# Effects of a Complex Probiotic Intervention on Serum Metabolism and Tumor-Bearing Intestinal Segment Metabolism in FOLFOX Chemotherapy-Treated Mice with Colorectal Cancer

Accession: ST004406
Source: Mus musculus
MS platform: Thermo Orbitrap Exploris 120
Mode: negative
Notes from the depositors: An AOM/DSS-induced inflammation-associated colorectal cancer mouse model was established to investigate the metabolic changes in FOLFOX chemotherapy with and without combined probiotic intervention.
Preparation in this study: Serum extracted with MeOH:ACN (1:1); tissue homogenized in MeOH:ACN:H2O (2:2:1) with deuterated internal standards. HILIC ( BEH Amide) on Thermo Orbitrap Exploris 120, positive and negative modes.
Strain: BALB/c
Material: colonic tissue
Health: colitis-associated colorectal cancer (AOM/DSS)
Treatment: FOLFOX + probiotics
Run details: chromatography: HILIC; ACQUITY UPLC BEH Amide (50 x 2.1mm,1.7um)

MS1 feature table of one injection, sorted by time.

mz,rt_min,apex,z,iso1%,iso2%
536.946,3.42,2.8e5,-,-,-
352.944,3.42,2.3e5,-,-,-
671.932,3.42,2.1e5,-,-,-
259.129,3.42,1.9e5,-,-,-
505.470,3.42,1.5e5,-,-,-
100.985,3.42,1.5e5,-,-,-
728.877,3.42,1.5e5,-,-,-
810.881,3.42,1.5e5,-,-,-
121.029,3.43,9.7e5,-,-,-
312.001,3.43,7.1e5,-,-,-
290.019,3.43,5.5e5,-,-,-
569.931,3.43,4.0e5,-,-,-
589.928,3.43,2.4e5,-,-,-
249.996,3.43,2.3e5,-,-,-
227.066,3.44,4.3e5,-,-,-
232.093,3.44,3.0e5,-,-,-
241.093,3.44,3.0e5,-,-,-
202.083,3.44,3.0e5,-,-,-
525.467,3.44,1.5e5,-,-,-
156.027,3.45,1.4e6,-,-,-
101.980,3.45,4.3e5,-,-,-
238.030,3.45,2.3e5,-,-,-
320.033,3.45,2.3e5,-,-,-
225.098,3.45,2.2e5,-,-,-
548.926,3.45,2.0e5,-,-,-
599.454,3.45,1.8e5,-,-,-
302.072,3.45,1.6e5,-,-,-
114.017,3.45,1.5e5,-,-,-
826.911,3.45,1.4e5,-,-,-
368.975,3.46,9.4e5,-,-,-
204.970,3.46,3.5e5,-,-,-
528.930,3.46,2.7e5,-,-,-
556.942,3.46,2.1e5,-,-,-
581.912,3.46,2.0e5,-,-,-
475.948,3.46,1.9e5,-,-,-
161.056,3.47,9.9e5,-,-,-
246.033,3.47,2.8e5,-,-,-
194.905,3.47,2.4e5,-,-,-
389.999,3.48,2.3e5,-,-,-
630.959,3.48,1.9e5,-,-,-
614.929,3.48,1.7e5,-,-,-
344.957,3.50,2.8e5,-,-,-
548.955,3.50,2.3e5,-,-,-
248.998,3.50,2.3e5,-,-,-
242.114,3.50,2.2e5,-,-,-
466.952,3.50,2.2e5,-,-,-
259.104,3.50,2.2e5,-,-,-
164.038,3.50,2.0e5,-,-,-
495.964,3.50,1.7e5,-,-,-
347.989,3.50,1.5e5,-,-,-
204.033,3.51,9.7e5,-,-,-
105.037,3.51,7.9e5,-,-,-
218.077,3.51,4.6e5,-,-,-
426.960,3.51,3.1e5,-,-,-
262.954,3.51,2.7e5,-,-,-
126.056,3.51,2.4e5,-,-,-
472.002,3.51,1.8e5,-,-,-
429.992,3.51,1.5e5,-,-,-
661.040,3.53,4.4e5,-,-,-
579.037,3.53,4.2e5,-,-,-
577.057,3.53,3.7e5,-,-,-
390.100,3.53,3.4e5,-,-,-
228.098,3.53,2.9e5,-,-,-
743.042,3.53,2.6e5,-,-,-
637.078,3.53,2.6e5,-,-,-
301.043,3.53,2.6e5,-,-,-
601.018,3.53,1.9e5,-,-,-
519.016,3.53,1.5e5,-,-,-
391.070,3.54,1.7e6,1,13,5
331.049,3.54,1.2e6,1,10,-
473.073,3.54,1.1e6,1,17,-
413.051,3.54,1.0e6,-,-,-
559.120,3.54,9.7e5,1,19,-
495.054,3.54,7.3e5,-,-,-
499.099,3.54,7.2e5,-,-,-
202.083,3.54,6.6e5,-,-,-
555.075,3.54,5.8e5,-,-,-
581.102,3.54,4.3e5,-,-,-
641.123,3.54,3.8e5,-,-,-
289.038,3.54,3.8e5,-,-,-
585.147,3.54,3.4e5,-,-,-
497.034,3.54,3.1e5,-,-,-
371.041,3.54,3.0e5,-,-,-
229.043,3.54,2.6e5,-,-,-
286.101,3.54,2.6e5,-,-,-
261.054,3.54,2.5e5,-,-,-
357.075,3.54,2.4e5,-,-,-
663.105,3.54,2.3e5,-,-,-
503.144,3.54,2.2e5,-,-,-
665.084,3.54,2.2e5,-,-,-
747.087,3.54,2.1e5,-,-,-
429.025,3.54,2.0e5,-,-,-
439.078,3.54,1.9e5,-,-,-
571.130,3.54,1.9e5,-,-,-
583.082,3.54,1.8e5,-,-,-
723.126,3.54,1.7e5,-,-,-
125.899,3.54,1.6e5,-,-,-
515.073,3.54,1.6e5,-,-,-
511.028,3.54,1.5e5,-,-,-
395.114,3.55,1.7e6,1,12,-
309.067,3.55,1.7e6,1,9,-
127.051,3.55,1.5e6,1,5,-
477.117,3.55,1.4e6,1,17,-
563.165,3.55,7.4e5,-,-,-
481.162,3.55,7.2e5,-,-,-
335.094,3.55,7.1e5,-,-,-
417.096,3.55,6.7e5,-,-,-
528.203,3.55,5.9e5,1,21,-
645.168,3.55,4.9e5,-,-,-
319.077,3.55,3.4e5,-,-,-
291.130,3.55,3.4e5,-,-,-
145.069,3.55,2.9e5,-,-,-
146.059,3.55,2.9e5,-,-,-
145.054,3.55,2.6e5,-,-,-
265.020,3.55,2.3e5,-,-,-
282.120,3.55,2.3e5,-,-,-
347.022,3.55,2.2e5,-,-,-
337.088,3.55,2.2e5,-,-,-
398.089,3.55,2.0e5,-,-,-
433.070,3.55,1.9e5,-,-,-
329.086,3.55,1.8e5,-,-,-
489.047,3.55,1.7e5,-,-,-
480.092,3.55,1.7e5,-,-,-
493.091,3.55,1.6e5,-,-,-
394.044,3.55,1.5e5,-,-,-
407.044,3.55,1.5e5,-,-,-
102.056,3.56,9.0e5,-,-,-
142.998,3.56,3.1e5,-,-,-
436.091,3.56,3.0e5,-,-,-
354.088,3.56,2.3e5,-,-,-
549.150,3.56,2.1e5,-,-,-
458.073,3.56,1.9e5,-,-,-
467.147,3.56,1.9e5,-,-,-
390.162,3.56,1.7e5,-,-,-
522.139,3.56,1.5e5,-,-,-
376.070,3.56,1.5e5,-,-,-
231.059,3.57,1.5e6,1,6,-
258.070,3.57,1.3e6,1,7,-
116.007,3.57,1.1e6,-,-,-
186.038,3.57,8.9e5,1,7,-
113.035,3.57,6.7e5,-,-,-
285.081,3.57,4.5e5,-,-,-
235.030,3.57,3.7e5,-,-,-
463.102,3.57,3.3e5,-,-,-
381.099,3.57,3.2e5,-,-,-
518.094,3.57,3.0e5,-,-,-
278.051,3.57,2.7e5,-,-,-
144.027,3.57,2.4e5,-,-,-
296.061,3.57,2.3e5,-,-,-
108.093,3.57,2.0e5,-,-,-
290.022,3.57,1.9e5,-,-,-
208.019,3.57,1.7e5,-,-,-
372.025,3.57,1.7e5,-,-,-
403.081,3.57,1.6e5,-,-,-
268.040,3.57,1.6e5,-,-,-
485.084,3.57,1.4e5,-,-,-
213.048,3.59,8.4e5,-,-,-
377.054,3.59,4.3e5,-,-,-
245.113,3.59,4.3e5,-,-,-
259.104,3.59,3.8e5,-,-,-
432.046,3.59,3.6e5,-,-,-
459.057,3.59,3.6e5,-,-,-
245.088,3.59,2.9e5,-,-,-
487.176,3.59,2.5e5,1,23,-
295.051,3.59,2.5e5,-,-,-
317.033,3.59,2.4e5,-,-,-
545.104,3.59,2.4e5,-,-,-
153.027,3.59,2.2e5,-,-,-
514.049,3.59,1.9e5,-,-,-
135.029,3.59,1.7e5,-,-,-
600.097,3.59,1.6e5,-,-,-
445.130,3.60,7.6e5,1,16,-
211.083,3.60,5.9e5,-,-,-
399.036,3.60,2.0e5,-,-,-
156.004,3.60,1.6e5,-,-,-
188.067,3.61,1.1e6,-,-,-
145.051,3.61,2.9e5,-,-,-
170.056,3.61,2.1e5,-,-,-
270.070,3.61,2.0e5,-,-,-
273.044,3.61,1.8e5,-,-,-
245.075,3.62,2.4e5,-,-,-
167.065,3.62,1.8e5,-,-,-
231.098,3.63,4.8e5,-,-,-
296.051,3.63,2.9e5,-,-,-
232.082,3.63,2.9e5,-,-,-
244.166,3.63,2.0e5,-,-,-
378.054,3.63,1.7e5,-,-,-
77.054,3.64,7.8e5,-,-,-
120.038,3.64,3.0e5,-,-,-
344.957,3.65,2.3e5,-,-,-
278.012,3.65,2.2e5,-,-,-
221.004,3.65,1.7e5,-,-,-
73.029,3.67,1.4e6,-,-,-
359.118,3.67,9.0e5,-,-,-
76.039,3.67,4.7e5,-,-,-
350.043,3.67,2.7e5,-,-,-
120.029,3.67,2.7e5,-,-,-
360.988,3.67,2.0e5,-,-,-
442.991,3.67,2.0e5,-,-,-
402.999,3.67,1.8e5,-,-,-
